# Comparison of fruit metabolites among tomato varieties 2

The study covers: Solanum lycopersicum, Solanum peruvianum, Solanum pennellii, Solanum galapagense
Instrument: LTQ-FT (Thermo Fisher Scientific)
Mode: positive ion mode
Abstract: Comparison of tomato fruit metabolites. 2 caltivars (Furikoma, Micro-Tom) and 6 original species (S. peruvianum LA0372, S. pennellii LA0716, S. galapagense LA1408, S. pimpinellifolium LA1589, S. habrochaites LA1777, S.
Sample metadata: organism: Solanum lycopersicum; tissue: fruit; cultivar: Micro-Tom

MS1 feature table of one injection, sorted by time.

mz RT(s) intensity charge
1119.729 1132 1.2e4 -
308.001 1132 1.1e4 -
353.144 1134 4.6e4 -
235.175 1134 9.5e3 -
324.207 1134 7.6e3 -
613.177 1136 3.4e4 -
266.233 1136 3.0e4 -
142.098 1138 6.0e4 -
378.040 1140 2.9e4 -
743.248 1142 1.0e4 -
1270.618 1145 5.3e4 1
143.118 1147 1.4e4 -
379.035 1147 1.0e4 -
235.175 1147 5.6e3 -
725.349 1149 4.4e4 2
1433.599 1149 4.1e4 -
249.206 1149 3.0e4 -
199.030 1149 1.4e4 -
376.046 1151 1.3e4 -
811.402 1151 1.1e4 -
994.529 1153 7.7e4 -
437.204 1153 1.9e4 -
377.038 1153 1.1e4 -
533.777 1155 7.1e4 -
377.042 1155 5.5e4 -
394.092 1157 6.1e4 -
236.185 1159 3.7e4 -
651.321 1163 7.1e4 -
853.418 1163 6.7e4 3
249.207 1163 2.6e4 -
1280.124 1165 4.6e4 -
378.041 1165 2.8e4 -
569.789 1169 5.2e4 2
636.287 1169 3.5e4 2
394.094 1171 7.6e4 -
1272.055 1171 6.4e4 -
847.383 1171 3.8e4 -
814.516 1171 2.0e4 -
619.213 1173 7.4e4 -
295.103 1173 7.4e4 -
